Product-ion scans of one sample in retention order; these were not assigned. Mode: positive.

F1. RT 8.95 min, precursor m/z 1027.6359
685.438 Th / 134
367.142 Th / 69
366.140 Th / 253
365.136 Th / 999
243.090 Th / 62

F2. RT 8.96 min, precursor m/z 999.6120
687.458 Th / 50
686.441 Th / 154
685.437 Th / 188
338.106 Th / 148
337.103 Th / 999
336.236 Th / 42
137.132 Th / 42

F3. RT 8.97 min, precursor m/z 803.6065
801.577 Th / 105
765.368 Th / 82
734.496 Th / 79
733.512 Th / 258
710.161 Th / 76
640.549 Th / 88
552.310 Th / 70
551.338 Th / 82
496.272 Th / 152
495.256 Th / 167
439.204 Th / 111
337.104 Th / 103
283.265 Th / 103
270.713 Th / 70
233.179 Th / 67
219.150 Th / 70
142.115 Th / 105
141.113 Th / 999
115.077 Th / 67
113.087 Th / 108
112.087 Th / 231
98.074 Th / 67

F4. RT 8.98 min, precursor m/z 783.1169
781.598 Th / 627
781.091 Th / 725
780.591 Th / 999
779.511 Th / 88
772.583 Th / 108
715.683 Th / 78
395.325 Th / 78
371.240 Th / 114
365.131 Th / 310
311.216 Th / 78
298.730 Th / 78
295.296 Th / 78
255.232 Th / 82
255.163 Th / 75
231.195 Th / 127
185.138 Th / 88
175.137 Th / 78
173.152 Th / 121
159.137 Th / 88
151.116 Th / 72
117.092 Th / 281
115.113 Th / 78

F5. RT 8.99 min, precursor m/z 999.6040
687.447 Th / 52
686.435 Th / 252
685.435 Th / 185
676.525 Th / 47
657.989 Th / 47
543.301 Th / 57
422.281 Th / 52
363.219 Th / 47
339.106 Th / 121
338.106 Th / 223
337.692 Th / 47
337.104 Th / 999
336.816 Th / 49
291.271 Th / 54
175.137 Th / 54
141.119 Th / 47

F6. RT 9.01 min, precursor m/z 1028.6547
1026.816 Th / 41
1010.714 Th / 41
704.439 Th / 47
686.428 Th / 41
685.436 Th / 165
576.442 Th / 41
483.369 Th / 47
416.320 Th / 45
386.863 Th / 41
367.197 Th / 50
367.139 Th / 47
366.140 Th / 215
365.135 Th / 999
363.768 Th / 41
293.246 Th / 43
234.087 Th / 45
163.114 Th / 50
133.088 Th / 43
105.068 Th / 45

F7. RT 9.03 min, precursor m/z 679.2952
665.457 Th / 95
664.454 Th / 437
663.452 Th / 872
607.399 Th / 82
496.265 Th / 51
495.265 Th / 105
440.200 Th / 92
439.202 Th / 234
384.144 Th / 88
383.139 Th / 450
368.134 Th / 45
367.144 Th / 44
366.140 Th / 215
365.134 Th / 999
338.108 Th / 119
337.104 Th / 500
328.079 Th / 60
327.077 Th / 206
307.112 Th / 57
251.044 Th / 53

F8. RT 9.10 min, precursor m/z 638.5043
636.988 Th / 200
636.896 Th / 98
636.495 Th / 610
635.991 Th / 999
635.488 Th / 936
629.958 Th / 133
629.444 Th / 347
628.490 Th / 116
627.978 Th / 214
627.471 Th / 151
626.976 Th / 245
503.379 Th / 95
411.381 Th / 105
387.266 Th / 158
385.808 Th / 154
299.242 Th / 91
289.236 Th / 116
270.213 Th / 102
231.195 Th / 154
185.130 Th / 91
117.091 Th / 207
115.110 Th / 242

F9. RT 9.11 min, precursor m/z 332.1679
296.233 Th / 54
296.185 Th / 49
295.238 Th / 54
295.176 Th / 66
217.833 Th / 46
159.845 Th / 51
151.060 Th / 54
150.064 Th / 202
149.060 Th / 999
105.033 Th / 366

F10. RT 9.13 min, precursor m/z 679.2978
663.453 Th / 45
367.146 Th / 64
366.142 Th / 259
365.136 Th / 999
338.107 Th / 110
337.105 Th / 578
327.074 Th / 75
283.262 Th / 44

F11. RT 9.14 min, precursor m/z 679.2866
366.139 Th / 231
365.135 Th / 999
338.109 Th / 78
337.105 Th / 570

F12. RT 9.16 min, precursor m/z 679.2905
663.464 Th / 55
367.138 Th / 72
366.140 Th / 295
365.136 Th / 999
338.109 Th / 157
337.103 Th / 626

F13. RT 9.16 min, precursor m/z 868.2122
866.686 Th / 772
865.262 Th / 545
864.806 Th / 681
859.642 Th / 500
825.713 Th / 500
733.613 Th / 568
692.626 Th / 545
641.431 Th / 500
573.395 Th / 500
412.370 Th / 613
387.265 Th / 477
365.129 Th / 545
291.220 Th / 500
254.228 Th / 477
250.193 Th / 522
234.182 Th / 545
223.894 Th / 590
221.156 Th / 477
173.155 Th / 613
160.139 Th / 500
123.940 Th / 522
117.094 Th / 999

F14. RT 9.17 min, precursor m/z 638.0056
636.492 Th / 283
635.991 Th / 999
635.757 Th / 64
635.489 Th / 888
634.992 Th / 76
629.972 Th / 115
629.456 Th / 139
628.979 Th / 60
627.974 Th / 78
627.473 Th / 80
626.970 Th / 244
298.742 Th / 113
295.192 Th / 64
291.212 Th / 68
272.189 Th / 64
233.172 Th / 74
214.159 Th / 60
175.131 Th / 70
173.153 Th / 228
116.114 Th / 53
115.112 Th / 142
108.088 Th / 55

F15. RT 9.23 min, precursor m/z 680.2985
663.451 Th / 41
367.143 Th / 92
366.139 Th / 220
365.136 Th / 999
339.114 Th / 60
338.108 Th / 75
337.104 Th / 370

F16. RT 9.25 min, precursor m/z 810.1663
808.621 Th / 329
808.403 Th / 367
807.534 Th / 316
492.271 Th / 316
485.479 Th / 304
481.396 Th / 329
445.318 Th / 304
416.333 Th / 304
366.139 Th / 316
365.141 Th / 341
345.232 Th / 367
327.766 Th / 316
315.316 Th / 341
285.267 Th / 531
284.269 Th / 468
283.264 Th / 999
241.230 Th / 304
233.175 Th / 847
223.095 Th / 316
214.158 Th / 291
175.132 Th / 316
115.110 Th / 304

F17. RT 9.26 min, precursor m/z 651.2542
649.497 Th / 73
648.498 Th / 70
388.261 Th / 43
382.320 Th / 41
380.239 Th / 63
379.246 Th / 141
339.110 Th / 50
338.107 Th / 333
337.106 Th / 999
303.228 Th / 41
279.167 Th / 57
231.140 Th / 55
218.174 Th / 47
153.095 Th / 43
139.081 Th / 45
109.068 Th / 41

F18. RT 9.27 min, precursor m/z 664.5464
662.589 Th / 627
662.573 Th / 423
662.480 Th / 406
661.552 Th / 847
660.951 Th / 423
660.808 Th / 406
656.997 Th / 423
656.493 Th / 660
655.992 Th / 999
607.395 Th / 389
440.818 Th / 457
425.893 Th / 389
365.130 Th / 813
353.080 Th / 406
322.131 Th / 372
251.197 Th / 508
231.198 Th / 423
221.154 Th / 372
215.139 Th / 389
173.148 Th / 609
164.923 Th / 372
117.092 Th / 423

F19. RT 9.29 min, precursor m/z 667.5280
666.015 Th / 115
665.583 Th / 85
665.509 Th / 670
665.011 Th / 999
664.511 Th / 653
658.979 Th / 88
658.472 Th / 167
657.497 Th / 102
656.490 Th / 102
655.988 Th / 200
387.273 Th / 71
298.735 Th / 69
250.155 Th / 69
233.188 Th / 69
187.110 Th / 66
185.130 Th / 77
173.152 Th / 129
163.114 Th / 99
141.119 Th / 71
137.132 Th / 71
117.090 Th / 134
115.120 Th / 66

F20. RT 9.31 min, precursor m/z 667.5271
666.007 Th / 104
665.510 Th / 347
665.009 Th / 999
664.507 Th / 898
659.458 Th / 60
658.972 Th / 60
656.993 Th / 82
656.506 Th / 78
655.999 Th / 148
649.524 Th / 68
616.919 Th / 56
591.283 Th / 54
534.002 Th / 52
369.259 Th / 66
351.171 Th / 74
337.105 Th / 56
327.765 Th / 54
241.200 Th / 58
238.123 Th / 52
173.154 Th / 94
117.091 Th / 106
115.113 Th / 191

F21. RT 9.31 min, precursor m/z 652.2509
650.571 Th / 59
650.488 Th / 63
650.000 Th / 44
649.505 Th / 65
466.170 Th / 41
381.244 Th / 44
379.261 Th / 70
361.246 Th / 104
344.238 Th / 56
338.107 Th / 272
337.104 Th / 999
307.156 Th / 50
297.160 Th / 43
269.713 Th / 43
249.159 Th / 41
231.192 Th / 67
201.159 Th / 46
195.100 Th / 41
173.153 Th / 69
141.117 Th / 43
121.107 Th / 43
117.089 Th / 43

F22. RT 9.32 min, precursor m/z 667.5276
666.015 Th / 159
665.513 Th / 609
665.009 Th / 851
664.510 Th / 999
659.478 Th / 44
658.979 Th / 63
658.479 Th / 59
656.999 Th / 89
656.495 Th / 130
655.997 Th / 78
365.143 Th / 65
301.221 Th / 41
233.177 Th / 50
174.159 Th / 62
173.152 Th / 185
115.110 Th / 76

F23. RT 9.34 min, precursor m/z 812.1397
810.618 Th / 689
810.538 Th / 96
810.113 Th / 999
809.676 Th / 210
809.615 Th / 792
808.685 Th / 129
804.545 Th / 91
801.099 Th / 76
763.532 Th / 71
647.535 Th / 69
500.340 Th / 163
499.337 Th / 167
365.139 Th / 143
337.105 Th / 78
290.231 Th / 82
289.234 Th / 127
284.271 Th / 76
283.264 Th / 194
233.175 Th / 109
174.162 Th / 91
173.154 Th / 80
115.111 Th / 183

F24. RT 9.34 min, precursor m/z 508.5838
506.377 Th / 158
469.326 Th / 158
465.363 Th / 150
336.881 Th / 150
312.318 Th / 150
285.302 Th / 345
284.294 Th / 541
284.121 Th / 158
279.196 Th / 165
258.261 Th / 188
257.275 Th / 165
256.261 Th / 999
256.226 Th / 143
240.217 Th / 180
237.152 Th / 195
175.013 Th / 158
153.161 Th / 218
153.090 Th / 165
116.106 Th / 158
113.053 Th / 150
107.082 Th / 165
102.091 Th / 526

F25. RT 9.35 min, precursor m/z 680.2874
678.592 Th / 43
367.142 Th / 58
366.140 Th / 241
365.136 Th / 999
338.105 Th / 102
337.105 Th / 482

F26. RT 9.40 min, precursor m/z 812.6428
811.117 Th / 226
810.871 Th / 46
810.615 Th / 509
810.286 Th / 42
810.113 Th / 858
809.613 Th / 999
808.685 Th / 85
429.270 Th / 50
366.137 Th / 93
365.135 Th / 475
311.244 Th / 44
289.231 Th / 54
283.263 Th / 174
272.706 Th / 42
239.097 Th / 41
234.180 Th / 44
231.198 Th / 60
215.162 Th / 60
173.155 Th / 176
117.091 Th / 65
116.078 Th / 49
115.112 Th / 83

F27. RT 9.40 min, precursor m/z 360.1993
164.080 Th / 155
163.076 Th / 999
106.036 Th / 54
105.033 Th / 406

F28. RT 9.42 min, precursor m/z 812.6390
811.115 Th / 344
810.621 Th / 477
810.116 Th / 999
809.613 Th / 699
808.669 Th / 69
804.066 Th / 41
561.446 Th / 41
411.358 Th / 46
367.140 Th / 43
366.140 Th / 160
365.137 Th / 665
284.264 Th / 47
283.261 Th / 151
234.182 Th / 60
173.154 Th / 94
117.091 Th / 61
115.112 Th / 122
99.081 Th / 44

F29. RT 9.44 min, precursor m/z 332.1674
295.224 Th / 66
266.039 Th / 60
265.971 Th / 60
265.141 Th / 52
249.147 Th / 52
218.921 Th / 58
217.159 Th / 58
192.142 Th / 66
151.062 Th / 52
150.063 Th / 155
149.060 Th / 999
116.157 Th / 52
105.033 Th / 409

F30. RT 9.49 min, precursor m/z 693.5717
691.523 Th / 430
690.603 Th / 384
686.038 Th / 400
685.524 Th / 969
681.406 Th / 384
405.358 Th / 369
405.322 Th / 384
381.110 Th / 999
365.143 Th / 415
353.068 Th / 492
337.103 Th / 784
327.760 Th / 554
309.278 Th / 630
291.271 Th / 384
273.139 Th / 446
270.226 Th / 646
255.231 Th / 615
231.199 Th / 600
173.154 Th / 938
123.038 Th / 400
117.091 Th / 354
115.110 Th / 584

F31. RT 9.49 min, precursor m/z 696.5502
695.033 Th / 234
694.601 Th / 103
694.526 Th / 344
694.033 Th / 999
693.529 Th / 835
685.024 Th / 195
548.611 Th / 111
381.117 Th / 149
377.252 Th / 92
377.221 Th / 92
351.846 Th / 111
343.166 Th / 111
337.105 Th / 157
311.292 Th / 88
309.277 Th / 138
269.719 Th / 96
255.225 Th / 161
175.138 Th / 100
173.148 Th / 92
133.082 Th / 88
125.098 Th / 88
115.113 Th / 145

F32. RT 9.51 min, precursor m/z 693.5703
691.025 Th / 506
689.093 Th / 324
685.540 Th / 337
685.024 Th / 999
381.110 Th / 363
351.855 Th / 324
313.193 Th / 467
311.297 Th / 311
309.281 Th / 714
298.742 Th / 558
283.266 Th / 428
270.219 Th / 701
256.226 Th / 324
255.233 Th / 986
231.191 Th / 454
185.138 Th / 350
173.152 Th / 999
168.112 Th / 311
132.989 Th / 337
117.088 Th / 311
115.113 Th / 337

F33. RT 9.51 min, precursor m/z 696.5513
695.035 Th / 216
694.531 Th / 570
694.032 Th / 999
693.531 Th / 957
686.019 Th / 155
685.527 Th / 180
685.014 Th / 119
503.351 Th / 110
440.125 Th / 90
382.106 Th / 93
381.108 Th / 142
340.933 Th / 84
311.291 Th / 103
310.279 Th / 113
309.278 Th / 184
272.194 Th / 84
256.236 Th / 158
255.237 Th / 87
255.183 Th / 84
231.194 Th / 116
173.155 Th / 103
117.093 Th / 100

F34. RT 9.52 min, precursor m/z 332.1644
330.308 Th / 43
312.297 Th / 48
260.137 Th / 46
150.063 Th / 102
149.060 Th / 999
105.034 Th / 315

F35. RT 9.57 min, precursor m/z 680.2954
367.144 Th / 48
366.141 Th / 241
365.136 Th / 999
338.108 Th / 103
337.104 Th / 578

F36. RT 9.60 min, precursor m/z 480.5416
466.393 Th / 221
436.366 Th / 240
421.125 Th / 221
416.117 Th / 211
365.131 Th / 211
319.257 Th / 192
315.192 Th / 192
305.114 Th / 192
283.176 Th / 327
261.926 Th / 202
257.267 Th / 327
256.268 Th / 221
239.143 Th / 307
226.948 Th / 192
225.035 Th / 202
206.879 Th / 211
205.115 Th / 230
141.112 Th / 999
121.107 Th / 211
117.054 Th / 221
102.096 Th / 211
98.066 Th / 211

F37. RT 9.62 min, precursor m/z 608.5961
606.357 Th / 91
592.564 Th / 81
591.552 Th / 299
590.548 Th / 999
590.490 Th / 88
574.552 Th / 86
572.538 Th / 275
561.522 Th / 67
560.540 Th / 115
364.771 Th / 67
337.109 Th / 76
328.326 Th / 74
291.723 Th / 62
283.268 Th / 67
263.259 Th / 88
263.122 Th / 62
262.255 Th / 337
255.231 Th / 72
233.168 Th / 105
173.152 Th / 120
138.107 Th / 69
94.066 Th / 151

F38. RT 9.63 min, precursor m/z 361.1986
164.078 Th / 164
163.075 Th / 999
105.034 Th / 371

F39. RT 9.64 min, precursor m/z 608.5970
605.399 Th / 152
593.557 Th / 68
592.560 Th / 159
591.553 Th / 525
590.549 Th / 999
573.542 Th / 212
572.540 Th / 422
560.525 Th / 82
409.237 Th / 86
365.141 Th / 86
301.213 Th / 72
280.260 Th / 119
263.256 Th / 91
262.252 Th / 413
250.259 Th / 96
245.222 Th / 75
233.229 Th / 93
221.151 Th / 103
214.160 Th / 105
177.116 Th / 110
173.152 Th / 68
135.117 Th / 100

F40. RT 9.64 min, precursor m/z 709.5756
367.138 Th / 55
366.140 Th / 361
365.136 Th / 999
309.280 Th / 108

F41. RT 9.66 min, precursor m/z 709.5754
367.140 Th / 45
366.139 Th / 269
365.137 Th / 999
309.278 Th / 168

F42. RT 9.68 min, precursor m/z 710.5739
367.143 Th / 116
366.140 Th / 294
365.135 Th / 999
310.282 Th / 54
309.278 Th / 143

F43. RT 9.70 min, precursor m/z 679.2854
367.138 Th / 51
366.137 Th / 171
365.136 Th / 999
338.111 Th / 122
337.104 Th / 483

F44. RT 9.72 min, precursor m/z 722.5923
720.624 Th / 616
720.536 Th / 473
719.632 Th / 268
719.487 Th / 348
718.398 Th / 223
717.010 Th / 223
415.327 Th / 214
382.110 Th / 312
381.107 Th / 491
380.239 Th / 214
365.143 Th / 277
330.207 Th / 232
296.172 Th / 205
284.266 Th / 348
283.262 Th / 999
281.247 Th / 259
269.720 Th / 294
173.158 Th / 339
141.116 Th / 392
139.081 Th / 268
122.983 Th / 205
117.089 Th / 214

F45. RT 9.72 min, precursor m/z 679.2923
366.139 Th / 243
365.136 Th / 999
338.107 Th / 76
337.105 Th / 330

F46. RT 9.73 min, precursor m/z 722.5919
720.634 Th / 749
720.565 Th / 402
719.505 Th / 243
719.490 Th / 194
719.470 Th / 201
717.189 Th / 194
716.511 Th / 333
715.970 Th / 180
714.528 Th / 208
714.033 Th / 416
381.114 Th / 423
298.744 Th / 173
284.271 Th / 208
283.263 Th / 999
269.710 Th / 180
233.176 Th / 222
231.198 Th / 208
191.182 Th / 194
173.155 Th / 409
117.091 Th / 173
115.113 Th / 277
115.072 Th / 187

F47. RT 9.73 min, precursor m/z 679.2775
367.139 Th / 73
366.138 Th / 268
365.136 Th / 999
338.108 Th / 78
337.105 Th / 432

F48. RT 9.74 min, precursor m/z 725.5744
724.050 Th / 297
723.786 Th / 88
723.554 Th / 438
723.052 Th / 999
722.553 Th / 592
721.642 Th / 83
721.221 Th / 69
715.055 Th / 113
706.183 Th / 69
685.438 Th / 96
382.111 Th / 116
381.110 Th / 195
360.251 Th / 72
301.209 Th / 80
298.754 Th / 69
284.271 Th / 88
265.245 Th / 66
255.155 Th / 77
243.939 Th / 69
233.174 Th / 132
217.180 Th / 72
199.131 Th / 66

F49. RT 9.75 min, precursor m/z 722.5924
720.912 Th / 297
720.632 Th / 999
719.628 Th / 361
719.524 Th / 340
719.059 Th / 372
714.542 Th / 436
714.038 Th / 330
708.192 Th / 287
423.274 Th / 372
387.270 Th / 330
386.323 Th / 319
382.105 Th / 404
381.111 Th / 648
337.104 Th / 340
284.268 Th / 531
283.263 Th / 850
261.711 Th / 287
233.171 Th / 340
231.197 Th / 553
201.151 Th / 276
173.155 Th / 425
115.113 Th / 808

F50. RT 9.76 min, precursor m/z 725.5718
724.064 Th / 127
723.554 Th / 449
723.052 Th / 441
722.551 Th / 999
722.322 Th / 72
722.139 Th / 46
721.626 Th / 48
717.013 Th / 83
716.511 Th / 48
714.549 Th / 56
571.959 Th / 50
389.254 Th / 55
381.118 Th / 59
298.761 Th / 59
291.216 Th / 87
283.262 Th / 79
251.181 Th / 63
227.128 Th / 71
214.163 Th / 46
173.156 Th / 66
117.089 Th / 61
115.112 Th / 101

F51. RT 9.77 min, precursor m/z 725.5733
724.054 Th / 158
723.553 Th / 396
723.052 Th / 999
722.638 Th / 50
722.552 Th / 856
721.638 Th / 80
721.325 Th / 71
714.540 Th / 50
714.035 Th / 59
415.278 Th / 41
381.111 Th / 72
371.245 Th / 59
347.274 Th / 46
337.103 Th / 49
283.264 Th / 53
257.919 Th / 41
233.174 Th / 62
173.153 Th / 261
117.091 Th / 125
116.116 Th / 43
115.112 Th / 87

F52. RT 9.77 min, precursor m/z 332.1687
150.064 Th / 116
149.060 Th / 999
106.037 Th / 69
105.034 Th / 240

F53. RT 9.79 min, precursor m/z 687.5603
684.061 Th / 68
667.726 Th / 60
578.774 Th / 68
564.744 Th / 57
549.874 Th / 60
541.810 Th / 57
520.919 Th / 57
464.210 Th / 62
415.251 Th / 60
401.231 Th / 163
370.359 Th / 68
365.139 Th / 125
310.282 Th / 193
309.280 Th / 999
307.265 Th / 92
300.286 Th / 60
283.263 Th / 128
269.251 Th / 103
256.236 Th / 106
255.230 Th / 79
197.149 Th / 57
107.084 Th / 65

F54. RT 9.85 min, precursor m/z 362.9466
328.933 Th / 65
295.002 Th / 72
253.167 Th / 65
243.100 Th / 123
226.975 Th / 82
226.949 Th / 51
185.942 Th / 65
164.081 Th / 242
163.075 Th / 999
158.964 Th / 109
150.067 Th / 68
106.037 Th / 191
105.034 Th / 648

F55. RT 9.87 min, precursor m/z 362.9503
361.134 Th / 109
360.192 Th / 124
345.146 Th / 104
344.160 Th / 99
343.155 Th / 229
340.838 Th / 139
294.941 Th / 89
277.918 Th / 109
243.101 Th / 94
227.953 Th / 104
226.952 Th / 477
175.176 Th / 99
172.904 Th / 99
165.082 Th / 119
164.079 Th / 671
163.074 Th / 999
105.034 Th / 418

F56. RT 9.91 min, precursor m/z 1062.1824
976.613 Th / 63
958.651 Th / 55
954.261 Th / 57
953.149 Th / 57
948.036 Th / 74
804.173 Th / 63
786.772 Th / 63
729.279 Th / 57
722.956 Th / 55
704.725 Th / 60
380.014 Th / 71
337.086 Th / 57
336.885 Th / 55
306.895 Th / 57
297.278 Th / 63
288.911 Th / 55
214.917 Th / 71
143.120 Th / 77
142.118 Th / 164
141.114 Th / 999
112.086 Th / 112
107.966 Th / 104

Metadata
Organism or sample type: Homo sapiens
Instrument: maXis
Sample: material: skin swab
Dataset: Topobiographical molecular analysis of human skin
